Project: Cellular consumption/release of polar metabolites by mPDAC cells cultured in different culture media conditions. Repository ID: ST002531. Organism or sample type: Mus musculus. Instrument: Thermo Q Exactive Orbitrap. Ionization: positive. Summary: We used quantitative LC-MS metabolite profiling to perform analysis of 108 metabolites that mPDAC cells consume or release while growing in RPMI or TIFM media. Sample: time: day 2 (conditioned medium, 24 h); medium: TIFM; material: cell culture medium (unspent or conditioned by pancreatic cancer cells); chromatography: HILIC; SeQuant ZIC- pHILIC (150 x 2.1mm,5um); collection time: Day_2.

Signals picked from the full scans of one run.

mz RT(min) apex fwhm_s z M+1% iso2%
402.057 11.26 3.7e4 10 - - -
416.861 11.28 3.1e5 10 - - -
336.895 11.28 2.3e5 14 - - -
460.825 11.28 6.9e4 13 - - -
536.821 11.28 6.0e4 12 - - -
477.914 11.28 5.4e4 8 - - -
228.233 11.28 4.7e4 14 - - -
212.165 11.28 4.5e4 14 - - -
452.396 11.28 3.9e4 20 - - -
169.098 11.28 3.8e4 6 - - -
433.888 11.30 2.6e5 10 - - -
438.843 11.30 2.3e5 12 - - -
531.865 11.30 1.2e5 8 - - -
414.885 11.30 9.9e4 18 - - -
671.799 11.30 6.8e4 10 - - -
414.898 11.30 5.2e4 11 - - -
419.316 11.30 5.0e4 19 - - -
540.835 11.30 5.0e4 16 - - -
357.935 11.30 4.2e4 31 - - -
353.921 11.32 1.6e5 13 - - -
629.841 11.32 9.2e4 8 - - -
229.096 11.32 5.3e4 11 - - -
634.796 11.32 5.3e4 7 - - -
557.861 11.32 4.8e4 13 - - -
400.901 11.32 4.5e4 10 - - -
514.839 11.32 4.2e4 10 - - -
232.095 11.34 4.0e4 12 - - -
360.180 11.34 3.8e4 8 - - -
230.099 11.36 9.7e5 12 - - -
436.880 11.36 6.4e4 18 - - -
534.857 11.36 4.5e4 11 - - -
358.877 11.38 1.7e5 18 - - -
252.081 11.40 1.2e5 10 - - -
226.108 11.40 3.7e4 14 - - -
103.087 11.42 9.7e4 26 - - -
380.859 11.42 9.3e4 29 - - -
212.106 11.42 8.9e4 52 - - -
278.911 11.42 6.2e4 19 - - -
132.073 11.42 5.2e4 24 - - -
142.123 11.42 3.8e4 42 - - -
553.843 11.42 3.8e4 6 - - -
478.836 11.44 1.2e5 18 - - -
338.902 11.44 8.1e4 26 - - -
399.395 11.44 7.6e4 26 - - -
132.082 11.44 6.9e4 22 - - -
218.126 11.44 4.1e4 13 - - -
436.867 11.44 3.8e4 24 - - -
243.027 11.48 3.1e5 16 - - -
278.064 11.48 2.9e5 20 - - -
261.038 11.50 4.0e5 14 1 7 -
283.020 11.50 2.5e5 19 - - -
322.091 11.50 6.6e4 12 - - -
309.016 11.50 5.6e4 12 - - -
225.017 11.50 4.0e4 11 - - -
163.116 11.50 3.9e4 86 - - -
308.075 11.52 1.2e5 13 - - -
291.049 11.52 5.6e4 12 - - -
218.212 11.52 3.9e4 65 - - -
273.149 11.54 1.4e5 13 - - -
273.038 11.54 1.3e5 13 - - -
140.038 11.54 1.3e5 28 - - -
237.017 11.54 7.3e4 11 - - -
239.150 11.54 5.0e4 5 - - -
300.193 11.56 1.9e5 23 1 17 -
219.006 11.56 1.7e5 12 - - -
313.030 11.56 1.4e5 14 - - -
424.009 11.56 5.8e4 13 - - -
132.082 11.56 5.4e4 19 - - -
355.260 11.56 4.7e4 22 - - -
320.054 11.56 4.0e4 7 - - -
183.113 11.56 3.9e4 88 - - -
198.098 11.58 1.3e5 14 - - -
673.299 11.58 5.3e4 21 2 78 -
222.118 11.58 4.8e4 18 - - -
402.979 11.58 4.4e4 16 - - -
244.080 11.60 2.7e5 15 1 13 -
203.053 11.60 2.6e5 16 - - -
272.126 11.60 2.1e5 12 - - -
185.069 11.60 9.5e4 14 - - -
132.066 11.60 5.7e4 28 - - -
386.994 11.60 5.1e4 16 - - -
135.121 11.60 4.4e4 18 - - -
360.885 11.60 4.3e4 29 - - -
638.044 11.62 4.0e4 11 - - -
140.156 11.64 2.5e5 24 - - -
257.108 11.64 5.8e4 12 - - -
255.131 11.64 3.9e4 12 - - -
134.118 11.66 5.2e5 25 - - -
484.833 11.68 4.1e4 18 - - -
484.118 11.70 4.0e5 19 1 21 10
262.908 11.70 1.4e5 24 - - -
240.926 11.70 1.3e5 31 - - -
300.892 11.70 9.5e4 25 - - -
506.100 11.70 7.6e4 17 - - -
159.512 11.70 4.8e4 25 - - -
441.112 11.70 4.5e4 13 - - -
138.059 11.72 2.9e5 36 - - -
599.141 11.72 5.8e4 10 - - -
175.145 11.72 4.7e4 16 - - -
81.045 11.74 7.3e5 33 - - -
142.949 11.74 2.5e5 57 - - -
404.866 11.74 4.0e4 18 - - -
183.172 11.76 7.9e4 18 - - -
380.895 11.76 4.4e4 51 - - -
183.975 11.81 1.0e5 62 - - -
340.885 11.81 4.2e4 15 - - -
301.164 11.83 2.6e5 12 - - -
291.131 11.83 8.5e4 13 - - -
349.213 11.83 5.8e4 25 - - -
197.087 11.83 3.8e4 11 - - -
331.155 11.85 8.8e4 13 - - -
398.070 11.85 4.5e4 11 - - -
140.038 11.87 7.6e4 18 - - -
318.125 11.87 5.8e4 35 - - -
129.076 11.87 5.2e4 75 - - -
392.289 11.87 4.9e4 18 - - -
110.072 11.87 4.4e4 49 - - -
353.137 11.87 4.0e4 6 - - -
608.239 11.89 1.2e5 15 - - -
638.050 11.89 5.3e4 7 - - -
315.159 11.91 8.7e4 15 - - -
213.095 11.91 6.5e4 56 - - -
342.203 11.91 6.4e4 68 - - -
212.106 11.93 1.0e5 41 - - -
114.071 11.93 5.4e4 28 - - -
662.503 11.93 3.9e4 10 - - -
261.038 11.95 4.0e5 13 - - -
243.027 11.95 2.1e5 15 - - -
199.033 11.95 1.7e5 12 - - -
177.051 11.95 1.4e5 12 - - -
687.125 11.95 8.8e4 10 - - -
709.108 11.95 6.3e4 12 - - -
266.043 11.95 5.8e4 11 - - -
187.001 11.95 4.9e4 17 - - -
434.240 11.95 4.6e4 12 - - -
94.053 11.95 4.0e4 79 - - -
283.020 11.97 8.8e5 13 1 7 -
225.017 11.97 2.9e5 12 - - -
127.039 11.97 1.3e5 11 - - -
212.085 11.97 1.1e5 74 - - -
298.053 11.97 1.0e5 15 - - -
262.051 11.97 8.2e4 18 - - -
521.069 11.97 7.5e4 8 - - -
284.054 11.97 5.5e4 13 - - -
449.078 11.99 5.4e5 17 1 21 9
211.178 11.99 3.7e5 17 - - -
305.002 11.99 1.3e5 16 - - -
360.997 11.99 9.0e4 16 - - -
471.060 11.99 8.9e4 15 - - -
402.979 11.99 8.5e4 17 - - -
543.051 11.99 7.3e4 10 - - -
339.015 11.99 5.0e4 12 - - -
246.134 11.99 4.9e4 59 - - -
190.958 11.99 4.1e4 98 - - -
424.961 11.99 4.0e4 12 - - -
216.688 12.01 2.4e5 18 - - -
207.006 12.01 1.2e5 12 - - -
388.159 12.01 9.4e4 12 - - -
114.062 12.01 5.4e4 58 - - -
262.041 12.01 5.0e4 10 - - -
204.027 12.01 4.1e4 12 - - -
105.043 12.03 5.2e5 37 - - -
180.087 12.03 6.3e4 51 - - -
339.056 12.03 4.0e4 19 - - -
287.137 12.05 1.9e5 11 - - -
300.180 12.05 1.9e5 15 - - -
159.509 12.05 5.5e4 30 - - -
107.100 12.05 4.6e4 16 - - -
370.075 12.07 1.0e5 13 - - -
216.186 12.07 4.6e4 16 - - -
300.893 12.13 4.7e4 19 - - -
239.150 12.13 4.2e4 15 - - -
251.097 12.15 7.7e4 32 - - -
315.199 12.17 2.7e5 15 - - -
476.190 12.17 2.5e5 23 1 24 -
220.926 12.17 9.4e4 39 - - -
276.156 12.17 7.4e4 12 - - -
104.074 12.17 6.5e4 42 - - -
314.196 12.17 3.9e4 10 - - -
162.097 12.19 8.5e5 62 - - -
164.931 12.19 1.5e5 41 - - -
136.043 12.19 1.1e5 79 - - -
272.118 12.19 7.0e4 12 - - -
261.953 12.19 5.0e4 27 - - -
147.081 12.19 4.6e4 74 - - -
265.199 12.19 3.8e4 32 - - -
402.877 12.23 4.7e4 25 - - -
262.140 12.25 5.3e4 12 - - -
105.043 12.27 8.5e5 23 - - -
360.324 12.27 4.0e4 18 - - -
300.133 12.29 2.5e5 17 - - -
318.143 12.29 7.8e4 17 - - -
144.928 12.29 4.3e4 10 - - -
168.947 12.29 3.8e4 35 - - -
115.064 12.31 6.5e4 70 - - -
242.908 12.31 4.9e4 21 - - -
322.911 12.31 4.9e4 30 - - -
136.049 12.33 6.6e4 40 - - -
290.099 12.33 5.3e4 17 - - -
316.189 12.35 6.3e4 33 - - -
